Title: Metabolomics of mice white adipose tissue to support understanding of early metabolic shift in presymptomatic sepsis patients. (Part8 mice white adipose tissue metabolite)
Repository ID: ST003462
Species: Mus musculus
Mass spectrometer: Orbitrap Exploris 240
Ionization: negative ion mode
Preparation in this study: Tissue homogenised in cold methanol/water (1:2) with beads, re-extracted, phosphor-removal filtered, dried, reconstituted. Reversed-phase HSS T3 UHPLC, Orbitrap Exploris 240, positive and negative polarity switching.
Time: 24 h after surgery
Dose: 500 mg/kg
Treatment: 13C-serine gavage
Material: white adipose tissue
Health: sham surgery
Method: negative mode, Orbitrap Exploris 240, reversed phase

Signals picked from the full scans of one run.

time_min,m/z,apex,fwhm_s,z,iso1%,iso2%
4.80,274.141,5.7e4,3,-,-,-
4.80,488.962,5.0e4,3,-,-,-
4.80,229.039,4.6e4,3,-,-,-
4.80,410.945,3.9e4,3,-,-,-
4.82,240.099,9.2e4,2,-,-,-
4.82,286.104,6.4e4,2,-,-,-
4.82,436.970,4.7e4,3,-,-,-
4.82,346.162,4.7e4,3,-,-,-
4.82,426.941,4.0e4,3,-,-,-
4.83,286.189,6.7e4,3,-,-,-
4.83,461.910,4.7e4,3,-,-,-
4.84,189.858,9.6e4,14,-,-,-
4.85,307.856,1.5e5,14,-,-,-
4.85,133.906,6.3e4,4,-,-,-
4.86,129.936,1.7e5,4,1,9,-
4.86,309.109,1.6e5,3,-,-,-
4.86,277.086,1.1e5,4,-,-,-
4.87,197.902,2.8e5,12,-,-,-
4.87,219.863,1.4e5,11,-,-,-
4.87,511.793,1.2e5,13,-,-,-
4.87,163.941,1.2e5,13,-,-,-
4.87,101.941,1.2e5,13,-,-,-
4.87,209.834,1.1e5,12,-,-,-
4.87,187.873,1.1e5,10,-,-,-
4.87,238.875,9.7e4,11,-,-,-
4.87,223.902,9.2e4,13,-,-,-
4.87,465.787,9.1e4,13,1,40,-
4.87,236.930,8.9e4,13,-,-,-
4.87,153.913,8.3e4,12,-,-,-
4.87,173.926,8.0e4,10,-,-,-
4.87,144.923,8.0e4,12,-,-,-
4.87,303.913,7.6e4,11,-,-,-
4.87,656.715,7.4e4,11,-,-,-
4.87,91.912,7.2e4,11,-,-,-
4.87,189.870,7.0e4,10,-,-,-
4.87,252.916,6.3e4,12,-,-,-
4.87,275.919,4.9e4,11,-,-,-
4.87,496.790,4.4e4,24,-,-,-
4.87,119.907,4.4e4,9,-,-,-
4.87,158.908,4.3e4,6,-,-,-
4.87,265.890,4.1e4,11,-,-,-
4.89,231.871,9.7e4,14,-,-,-
4.89,213.915,6.3e4,12,-,-,-
4.89,275.880,5.5e4,15,-,-,-
4.89,258.146,5.0e4,3,-,-,-
4.89,498.785,4.3e4,11,-,-,-
4.90,229.874,2.8e5,13,-,-,-
4.90,255.822,9.1e4,13,-,-,-
4.90,257.819,8.1e4,13,-,-,-
4.91,197.808,1.0e5,12,-,-,-
4.91,172.830,5.9e4,15,-,-,-
4.91,267.848,3.9e4,13,-,-,-
4.92,134.988,8.7e4,49,-,-,-
4.92,357.225,7.8e4,3,-,-,-
4.93,351.932,2.4e5,3,-,-,-
4.93,371.990,2.2e5,3,-,-,-
4.93,353.929,1.5e5,3,-,-,-
4.93,227.067,1.3e5,3,-,-,-
4.93,283.856,5.6e4,11,-,-,-
4.93,352.854,5.3e4,13,-,-,-
4.93,335.862,4.1e4,13,-,-,-
4.95,251.104,1.5e5,2,-,-,-
4.95,199.805,5.3e4,9,-,-,-
4.95,230.843,4.3e4,10,-,-,-
4.95,125.899,4.2e4,13,-,-,-
4.95,385.998,4.1e4,4,-,-,-
4.96,100.934,2.2e5,9,-,-,-
4.96,211.918,2.0e5,12,-,-,-
4.96,129.936,1.7e5,7,-,-,-
4.96,167.928,1.1e5,11,-,-,-
4.96,293.885,8.2e4,11,-,-,-
4.96,248.904,8.1e4,13,-,-,-
4.96,213.873,7.9e4,11,-,-,-
4.96,302.136,7.5e4,3,-,-,-
4.96,453.786,6.2e4,13,-,-,-
4.96,242.887,5.5e4,9,-,-,-
4.96,165.844,4.8e4,10,-,-,-
4.96,143.884,4.7e4,10,-,-,-
4.96,85.947,4.5e4,10,-,-,-
4.96,229.902,4.5e4,12,-,-,-
4.96,122.894,4.3e4,11,-,-,-
4.97,219.845,2.5e5,13,-,-,-
4.97,163.847,1.7e5,9,-,-,-
4.97,221.842,1.6e5,13,-,-,-
4.97,161.850,1.5e5,11,-,-,-
4.97,123.902,1.2e5,13,-,-,-
4.97,129.867,1.1e5,11,-,-,-
4.97,170.833,1.0e5,14,-,-,-
4.97,199.899,9.9e4,12,-,-,-
4.97,237.934,7.5e4,13,-,-,-
4.97,148.879,7.3e4,12,-,-,-
4.97,123.878,7.1e4,10,-,-,-
4.97,195.811,7.0e4,13,-,-,-
4.97,201.889,6.5e4,10,-,-,-
4.97,265.851,6.2e4,13,-,-,-
4.97,228.846,6.1e4,11,-,-,-
4.97,227.905,5.7e4,13,-,-,-
4.99,170.871,2.4e5,13,-,-,-
4.99,476.094,2.0e5,2,-,-,-
4.99,383.114,2.0e5,3,-,-,-
4.99,237.088,1.7e5,3,-,-,-
4.99,326.830,1.2e5,13,-,-,-
4.99,197.890,8.9e4,13,-,-,-
4.99,482.790,5.3e4,23,-,-,-
4.99,98.907,4.2e4,26,-,-,-
4.99,203.906,4.1e4,13,-,-,-
4.99,141.868,4.1e4,13,-,-,-
4.99,297.827,4.1e4,13,-,-,-
4.99,382.010,3.9e4,3,-,-,-
5.01,136.910,2.9e5,13,-,-,-
5.01,320.092,2.9e5,3,-,-,-
5.01,126.881,2.5e5,12,-,-,-
5.01,325.989,2.2e5,3,-,-,-
5.01,327.986,1.1e5,3,-,-,-
5.01,153.900,9.4e4,13,-,-,-
5.01,138.907,8.9e4,13,-,-,-
5.01,182.897,8.7e4,13,-,-,-
5.01,248.887,8.6e4,13,-,-,-
5.01,247.962,6.3e4,11,-,-,-
5.01,163.929,6.3e4,4,-,-,-
5.01,328.828,4.9e4,13,-,-,-
5.01,204.897,4.5e4,4,-,-,-
5.02,362.051,9.3e4,3,-,-,-
5.02,484.790,4.2e4,14,-,-,-
5.02,243.890,4.2e4,12,-,-,-
5.03,286.189,2.0e5,3,-,-,-
5.03,256.955,1.3e5,32,-,-,-
5.03,245.097,5.1e4,3,-,-,-
5.04,429.126,3.0e5,4,1,20,-
5.04,543.120,6.5e4,3,-,-,-
5.04,492.123,5.1e4,3,-,-,-
5.04,357.226,4.9e4,3,-,-,-
5.05,427.915,1.2e5,4,1,14,-
5.05,205.035,7.6e4,3,-,-,-
5.05,66.769,5.0e4,3,-,-,-
5.06,589.074,3.0e5,3,1,32,-
5.06,571.131,2.6e5,3,-,-,-
5.06,557.136,2.1e5,3,-,-,-
5.06,649.147,1.8e5,3,-,-,-
5.06,635.080,1.8e5,3,-,-,-
5.06,335.061,1.7e5,4,-,-,-
5.06,135.032,1.6e5,3,-,-,-
5.06,588.066,1.4e5,3,-,-,-
5.06,366.998,1.2e5,3,-,-,-
5.06,326.057,1.2e5,3,-,-,-
5.06,320.173,1.1e5,3,-,-,-
5.06,383.043,1.0e5,4,-,-,-
5.06,339.838,9.8e4,22,-,-,-
5.06,598.151,9.7e4,3,-,-,-
5.06,657.061,8.3e4,3,-,-,-
5.06,735.003,7.9e4,3,-,-,-
5.06,573.130,7.8e4,3,-,-,-
5.06,408.001,7.1e4,3,-,-,-
5.06,431.063,6.4e4,3,-,-,-
5.06,625.049,5.4e4,3,-,-,-
5.06,135.029,5.2e4,3,-,-,-
5.06,397.031,5.2e4,3,-,-,-
5.06,434.986,4.6e4,3,-,-,-
5.06,624.043,4.4e4,3,-,-,-
5.06,411.008,4.2e4,3,-,-,-
5.06,203.087,3.9e4,3,-,-,-
5.07,401.967,2.9e5,5,1,29,28
5.07,360.071,2.8e5,3,1,12,-
5.07,415.231,1.3e5,4,1,18,-
5.07,512.928,1.0e5,4,-,-,-
5.07,395.932,6.5e4,3,-,-,-
5.07,466.923,6.3e4,3,-,-,-
5.07,414.945,6.2e4,5,-,-,-
5.07,389.943,4.9e4,3,-,-,-
5.09,272.162,1.2e5,3,-,-,-
5.09,679.081,4.8e4,2,-,-,-
5.11,267.098,1.3e5,3,-,-,-
5.11,237.933,5.2e4,7,-,-,-
5.12,396.077,1.1e5,3,-,-,-
5.12,406.949,7.1e4,3,-,-,-
5.12,345.080,5.8e4,3,-,-,-
5.13,187.109,2.4e5,3,-,-,-
5.13,515.130,2.1e5,3,-,-,-
5.13,330.167,1.2e5,3,-,-,-
5.13,209.834,4.8e4,6,-,-,-
5.13,129.867,4.8e4,6,-,-,-
5.13,329.183,4.6e4,3,-,-,-
5.14,325.989,1.4e5,3,-,-,-
5.14,336.018,1.4e5,3,-,-,-
5.14,248.887,8.8e4,6,-,-,-
5.14,153.900,7.5e4,6,-,-,-
5.14,327.986,6.6e4,3,-,-,-
5.14,445.982,5.6e4,5,-,-,-
5.15,126.881,2.1e5,9,-,-,-
5.15,278.115,1.2e5,3,-,-,-
5.15,326.830,1.2e5,6,-,-,-
5.15,511.793,8.5e4,26,-,-,-
5.15,161.850,5.5e4,7,-,-,-
5.15,237.088,4.2e4,3,-,-,-
5.16,376.066,2.5e5,3,-,-,-
5.16,294.110,9.4e4,3,-,-,-
5.16,408.030,4.3e4,3,-,-,-
5.17,344.076,8.0e4,3,-,-,-
5.17,316.152,7.2e4,3,-,-,-
5.17,273.065,6.1e4,5,-,-,-
